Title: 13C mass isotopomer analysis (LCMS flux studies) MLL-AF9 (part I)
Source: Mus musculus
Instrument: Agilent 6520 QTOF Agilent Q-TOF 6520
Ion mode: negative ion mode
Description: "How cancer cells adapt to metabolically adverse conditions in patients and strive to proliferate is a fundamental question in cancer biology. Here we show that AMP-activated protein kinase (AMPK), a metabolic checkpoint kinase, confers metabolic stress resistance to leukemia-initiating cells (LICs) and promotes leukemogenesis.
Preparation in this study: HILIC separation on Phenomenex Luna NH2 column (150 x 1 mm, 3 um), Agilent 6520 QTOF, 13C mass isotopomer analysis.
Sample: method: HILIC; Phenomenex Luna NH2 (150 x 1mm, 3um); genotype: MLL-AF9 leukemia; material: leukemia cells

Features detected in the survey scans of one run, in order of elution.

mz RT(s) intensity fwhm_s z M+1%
593.131 1738 1.7e3 46 - -
634.487 1738 1.5e3 118 - -
831.442 1738 1.5e3 30 - -
618.428 1739 2.4e3 11 - -
774.172 1739 2.0e3 29 - -
674.250 1739 1.8e3 14 1 66
565.227 1739 1.4e3 62 - -
659.519 1740 3.1e3 43 - -
661.524 1740 2.6e3 99 - -
922.192 1740 1.5e3 57 - -
1047.213 1740 1.3e3 67 - -
823.582 1740 1.3e3 27 - -
248.042 1740 1.2e3 19 - -
862.621 1741 1.5e3 6 - -
888.576 1742 4.2e3 96 - -
677.499 1742 3.0e3 113 - -
763.566 1742 2.3e3 28 - -
176.043 1742 1.3e3 14 - -
504.094 1743 2.0e3 14 - -
685.603 1743 1.8e3 10 - -
329.092 1743 1.7e3 86 - -
249.973 1744 1.6e3 10 - -
660.546 1744 1.4e3 13 - -
195.810 1745 1.3e3 85 - -
878.601 1745 1.2e3 71 - -
840.563 1746 3.9e3 36 - -
915.243 1746 2.1e3 30 - -
921.191 1746 2.0e3 51 - -
923.190 1746 1.7e3 51 - -
603.298 1746 1.2e3 42 - -
769.193 1747 5.1e3 53 - -
685.594 1747 1.8e3 11 - -
983.157 1747 1.2e3 48 - -
846.643 1748 1.8e3 44 - -
644.437 1748 1.4e3 54 - -
306.075 1748 1.2e3 22 - -
773.177 1749 3.3e3 20 - -
679.483 1749 2.2e3 146 - -
680.476 1749 1.9e3 114 - -
567.213 1749 1.3e3 17 - -
347.084 1750 1.5e3 15 - -
659.534 1751 2.9e3 29 - -
660.559 1751 1.5e3 31 - -
467.132 1751 1.4e3 17 - -
248.045 1751 1.3e3 10 - -
973.218 1751 1.3e3 59 - -
297.151 1751 1.2e3 45 - -
1027.196 1752 5.5e3 52 1 78
643.433 1752 3.2e3 88 - -
770.195 1752 3.1e3 60 - -
618.426 1752 1.8e3 21 - -
271.097 1752 1.5e3 7 - -
657.566 1753 1.4e3 18 - -
775.165 1754 1.9e3 12 - -
841.562 1754 1.3e3 35 - -
914.243 1755 2.6e3 68 - -
780.521 1755 1.4e3 32 - -
176.046 1755 1.3e3 6 - -
1029.196 1756 4.8e3 52 - -
771.199 1756 4.4e3 57 - -
867.577 1756 2.8e3 38 - -
981.277 1756 1.9e3 37 1 69
981.152 1756 1.3e3 30 - -
871.681 1756 1.3e3 6 - -
1031.195 1757 1.7e3 54 - -
869.576 1757 1.3e3 30 - -
347.090 1757 1.3e3 25 - -
776.155 1758 1.3e3 30 - -
772.202 1759 2.6e3 57 - -
972.229 1759 1.8e3 46 - -
1030.195 1761 3.0e3 54 - -
331.099 1762 1.4e3 15 - -
739.204 1764 1.9e3 50 - -
235.179 1765 2.5e3 13 - -
921.524 1765 1.6e3 31 - -
868.575 1766 1.4e3 40 - -
773.154 1769 2.8e3 89 - -
737.209 1769 2.5e3 47 - -
823.589 1769 1.3e3 11 - -
326.034 1770 2.9e3 92 - -
293.175 1770 2.0e3 58 - -
603.294 1772 1.8e3 32 1 45
738.209 1772 1.6e3 49 - -
783.245 1773 4.2e3 43 - -
785.245 1773 3.0e3 43 - -
771.537 1773 1.8e3 65 - -
467.133 1773 1.5e3 6 - -
248.043 1774 1.3e3 36 - -
329.287 1775 1.4e3 34 - -
466.138 1776 2.5e3 10 - -
846.645 1776 2.1e3 15 - -
289.061 1776 1.9e3 8 - -
366.266 1776 1.8e3 59 - -
786.245 1776 1.6e3 43 - -
197.806 1776 1.5e3 74 - -
669.611 1776 1.3e3 18 - -
784.248 1777 2.9e3 48 - -
466.125 1778 2.5e3 15 - -
271.099 1778 1.8e3 124 - -
261.057 1778 1.5e3 7 - -
746.551 1779 1.5e3 31 - -
466.143 1782 2.2e3 10 - -
479.172 1782 1.3e3 155 - -
582.519 1783 4.0e3 138 - -
345.085 1783 2.5e3 28 - -
844.596 1783 2.2e3 65 - -
289.057 1783 2.2e3 45 - -
846.513 1783 1.8e3 12 - -
565.226 1783 1.4e3 36 1 44
265.147 1783 1.3e3 61 - -
660.555 1783 1.2e3 7 - -
682.586 1784 2.3e3 88 - -
370.240 1785 1.4e3 10 - -
582.078 1786 1.4e3 23 - -
1043.247 1787 1.4e3 73 - -
258.922 1790 3.5e3 9 - -
289.061 1791 2.0e3 21 - -
1042.247 1791 1.2e3 71 - -
235.180 1792 2.4e3 32 - -
518.274 1793 1.3e3 56 - -
892.598 1794 1.8e3 51 - -
765.555 1796 1.5e3 6 - -
850.629 1797 1.8e3 22 - -
459.017 1797 1.4e3 43 - -
258.919 1798 3.7e3 7 - -
681.497 1798 1.3e3 14 - -
580.513 1799 5.4e3 150 - -
370.243 1800 1.6e3 86 - -
1103.335 1800 1.3e3 25 - -
583.522 1801 2.1e3 131 - -
249.974 1801 1.5e3 118 - -
950.220 1801 1.2e3 46 - -
762.560 1802 4.8e3 135 1 53
581.516 1802 3.0e3 138 - -
235.180 1802 2.5e3 148 - -
339.199 1802 1.6e3 71 - -
171.137 1803 1.6e3 191 - -
593.257 1804 1.6e3 27 1 55
423.092 1804 1.4e3 146 - -
585.529 1804 1.4e3 143 - -
129.091 1804 1.3e3 187 - -
657.573 1805 2.1e3 60 - -
588.535 1805 1.2e3 59 - -
765.552 1806 1.5e3 64 - -
197.807 1807 1.3e3 34 - -
666.598 1807 1.3e3 44 - -
598.539 1808 1.9e3 135 - -
579.509 1809 3.5e3 148 - -
441.260 1809 2.6e3 18 - -
1101.334 1809 2.2e3 38 1 83
593.130 1809 1.4e3 84 - -
669.456 1810 1.3e3 6 - -
572.480 1812 2.4e3 208 - -
303.231 1812 1.4e3 26 - -
678.477 1813 3.5e3 144 - -
681.498 1813 1.2e3 30 - -
793.573 1814 2.1e3 187 - -
359.116 1814 1.6e3 125 - -
951.217 1814 1.4e3 63 - -
949.218 1815 1.5e3 45 - -
289.060 1816 2.2e3 37 - -
400.055 1816 1.3e3 20 - -
519.267 1817 1.6e3 34 - -
1041.246 1817 1.5e3 64 - -
601.512 1817 1.2e3 88 1 52
814.563 1818 4.1e3 79 - -
769.535 1818 3.8e3 190 - -
677.508 1819 2.4e3 73 - -
400.049 1820 1.4e3 21 - -
584.525 1822 2.5e3 140 - -
325.185 1822 2.2e3 7 - -
683.586 1822 1.5e3 4 - -
853.269 1823 1.5e3 7 - -
852.527 1823 1.4e3 28 - -
770.546 1824 4.4e3 284 - -
824.576 1824 2.6e3 209 - -
119.034 1825 3.4e3 347 - -
851.606 1825 1.4e3 50 - -
871.683 1825 1.3e3 69 - -
815.566 1826 2.4e3 78 1 53
904.305 1826 1.9e3 52 - -
441.257 1827 2.9e3 9 - -
443.237 1828 3.3e3 49 - -
445.232 1828 1.9e3 22 - -
687.597 1829 1.4e3 11 - -
905.303 1830 2.0e3 53 - -
293.174 1830 1.3e3 8 - -
903.303 1831 2.9e3 37 - -
466.145 1831 2.3e3 33 - -
648.475 1831 1.7e3 10 - -
683.587 1831 1.6e3 17 - -
752.545 1831 1.5e3 7 - -
331.101 1831 1.4e3 67 - -
345.086 1833 2.5e3 9 - -
771.543 1833 1.9e3 33 - -
906.306 1833 1.2e3 41 - -
850.607 1834 3.3e3 55 - -
407.155 1834 1.6e3 217 - -
303.232 1834 1.4e3 52 - -
561.324 1834 1.4e3 11 - -
465.145 1838 4.9e3 39 - -
803.566 1838 2.6e3 82 - -
580.079 1838 1.8e3 152 - -
893.251 1838 1.8e3 68 - -
370.240 1838 1.4e3 12 - -
271.155 1838 1.3e3 11 - -
956.975 1839 1.9e3 109 - -
777.561 1839 1.3e3 76 - -
329.092 1840 1.5e3 21 - -
863.646 1841 1.8e3 42 - -
248.041 1841 1.3e3 30 - -
255.232 1842 5.1e3 330 - -
802.562 1842 4.7e3 78 - -
285.098 1842 3.1e3 116 - -
662.551 1843 1.4e3 38 - -
525.144 1843 1.3e3 14 - -
347.088 1844 1.3e3 83 - -
854.507 1844 1.2e3 57 - -
523.112 1845 1.6e3 12 - -
465.151 1846 4.7e3 10 - -
561.318 1847 1.9e3 151 - -
227.201 1848 1.3e3 45 - -
852.512 1849 1.6e3 61 1 56
798.553 1850 3.4e3 149 1 35
687.591 1850 1.6e3 34 - -
359.113 1852 1.5e3 10 - -
293.177 1852 1.3e3 24 - -
445.228 1854 1.8e3 49 - -
516.151 1855 1.4e3 40 - -
681.512 1855 1.3e3 4 - -
257.922 1855 1.2e3 6 - -
863.629 1856 1.7e3 12 - -
669.451 1856 1.5e3 145 - -
854.510 1857 1.4e3 47 - -
875.601 1857 1.3e3 28 - -
877.590 1859 2.1e3 48 - -
775.551 1859 1.9e3 31 - -
648.473 1860 2.0e3 12 - -
876.619 1860 1.3e3 79 - -
593.130 1860 1.2e3 36 1 48
643.435 1861 1.5e3 40 - -
746.558 1862 2.1e3 155 - -
660.552 1864 3.1e3 15 - -
329.091 1865 1.5e3 26 - -
728.537 1866 1.2e3 8 - -
702.517 1867 3.1e3 293 - -
526.321 1867 1.8e3 52 - -
441.273 1868 2.1e3 14 - -
907.593 1868 1.3e3 54 - -
846.624 1869 4.0e3 74 - -
525.318 1872 4.8e3 46 - -
776.554 1873 1.4e3 7 - -
1163.303 1873 1.3e3 79 - -
465.147 1874 4.6e3 37 - -
527.315 1874 2.3e3 57 1 47
249.972 1874 1.3e3 13 - -
525.142 1875 1.3e3 113 - -
463.324 1876 1.6e3 36 - -
279.231 1879 1.5e3 51 - -
752.536 1882 2.9e3 81 - -
539.323 1882 1.6e3 60 - -
439.282 1884 2.0e3 58 - -
466.146 1884 1.8e3 7 - -
359.119 1884 1.2e3 8 - -
753.535 1885 1.5e3 83 - -
756.474 1885 1.4e3 56 - -
249.974 1887 1.4e3 35 - -
808.595 1888 1.3e3 53 - -
311.167 1890 1.8e3 138 - -
359.115 1890 1.5e3 29 - -
586.519 1891 2.2e3 208 - -
868.603 1892 1.7e3 124 - -
466.171 1892 1.7e3 8 - -
542.469 1895 2.4e3 90 - -
714.186 1895 1.5e3 54 - -
877.604 1897 1.4e3 21 - -
832.629 1898 1.3e3 102 - -
681.547 1898 1.3e3 20 - -
649.471 1903 1.6e3 224 - -
662.556 1905 1.6e3 32 - -
325.183 1905 1.4e3 74 - -
662.547 1907 1.9e3 16 - -
271.098 1908 2.0e3 95 - -
331.103 1909 1.7e3 38 - -
997.014 1909 1.6e3 324 - -
465.144 1910 4.7e3 19 - -
655.552 1910 1.3e3 45 - -
445.228 1911 1.6e3 72 - -
729.535 1911 1.6e3 95 - -
388.129 1911 1.2e3 34 - -
249.973 1913 1.2e3 11 - -
330.918 1914 1.9e3 23 - -
330.081 1914 1.5e3 98 - -
803.575 1917 1.6e3 38 - -
788.559 1918 1.3e3 61 - -
871.674 1918 1.3e3 17 - -
878.523 1919 1.4e3 89 - -
347.089 1919 1.3e3 96 - -
828.589 1920 1.6e3 49 - -
289.058 1921 2.4e3 94 - -
423.092 1921 1.5e3 63 - -
726.537 1923 4.3e3 128 - -
329.092 1923 1.9e3 56 - -
599.444 1928 2.5e3 102 - -
728.532 1929 2.8e3 94 - -
208.933 1930 2.1e3 64 - -
539.320 1932 1.2e3 35 - -
771.565 1933 1.9e3 171 - -
345.087 1934 2.7e3 64 - -
824.584 1934 2.0e3 7 - -
329.094 1934 1.8e3 11 - -
271.153 1935 1.3e3 108 - -
249.974 1936 1.5e3 72 - -
601.446 1936 1.3e3 92 - -
727.538 1938 2.3e3 130 - -
401.047 1938 1.9e3 200 - -
632.517 1938 1.3e3 19 - -
830.591 1941 1.8e3 126 - -
466.126 1942 1.7e3 11 - -
465.148 1943 4.6e3 30 - -
870.608 1944 1.3e3 70 - -
677.529 1945 2.3e3 61 - -
756.549 1946 1.5e3 7 - -
779.574 1947 1.3e3 79 - -
870.620 1949 1.3e3 73 - -
860.642 1949 1.2e3 47 - -
572.480 1950 1.3e3 75 - -
802.572 1950 1.2e3 44 - -
771.578 1953 2.0e3 9 1 46
539.324 1953 1.4e3 26 1 54
400.049 1954 1.2e3 11 - -
714.188 1955 1.4e3 49 - -
677.524 1958 1.8e3 10 - -
286.100 1959 1.3e3 43 - -
736.530 1960 3.2e3 105 - -
248.042 1960 1.3e3 34 - -
465.147 1961 5.2e3 137 - -
443.235 1963 2.8e3 192 1 38
332.916 1964 1.3e3 52 - -
330.080 1965 1.5e3 77 - -
517.148 1966 1.8e3 240 - -
765.581 1966 1.6e3 110 - -
276.930 1966 1.2e3 46 - -
331.097 1969 1.3e3 19 - -
828.587 1970 2.0e3 95 1 65
271.099 1974 2.0e3 90 - -
703.516 1974 1.9e3 10 - -
679.528 1974 1.4e3 100 - -
702.518 1975 2.2e3 46 - -
655.557 1975 1.7e3 148 - -
657.568 1976 3.1e3 273 - -
330.918 1976 2.5e3 115 - -
700.522 1977 2.7e3 7 - -
737.533 1977 1.9e3 117 - -
359.115 1977 1.4e3 73 - -
677.524 1978 2.3e3 11 - -
764.577 1979 2.7e3 125 - -
865.648 1981 1.8e3 67 - -
289.058 1982 2.1e3 39 - -
329.091 1982 1.9e3 150 - -
700.535 1983 2.1e3 10 - -
808.593 1984 1.7e3 86 - -
662.550 1986 2.6e3 46 - -
836.633 1986 1.4e3 62 - -
700.521 1987 2.0e3 13 - -
154.946 1988 2.0e3 115 - -
648.469 1988 1.6e3 35 - -
331.103 1988 1.5e3 20 - -
672.592 1989 1.4e3 53 - -
370.242 1989 1.2e3 97 - -
445.224 1990 1.5e3 18 - -
703.519 1991 1.8e3 89 - -
235.178 1992 1.4e3 6 - -
345.090 1993 2.5e3 17 - -
423.089 1993 1.4e3 8 - -
679.536 1995 1.4e3 46 - -
674.488 1995 1.3e3 44 - -
400.052 1995 1.3e3 188 - -
259.920 1996 1.6e3 137 - -
208.934 1997 2.7e3 141 - -
654.560 1997 2.6e3 147 - -
648.469 1997 1.6e3 46 - -
330.084 1998 1.3e3 19 - -
345.092 1999 2.5e3 13 - -
667.600 1999 2.0e3 149 - -
312.910 2001 1.8e3 8 - -
632.519 2002 2.0e3 57 - -
261.055 2002 1.7e3 169 - -
517.279 2002 1.4e3 7 - -
634.506 2002 1.4e3 35 - -
625.459 2003 2.2e3 86 - -
574.491 2003 1.6e3 50 1 38
388.130 2003 1.6e3 136 - -
672.590 2003 1.3e3 15 - -
728.549 2004 1.6e3 35 - -
331.098 2005 1.6e3 30 - -
643.595 2006 2.0e3 143 - -
423.092 2007 1.4e3 69 1 36
332.912 2007 1.2e3 11 - -
368.242 2010 2.5e3 9 - -
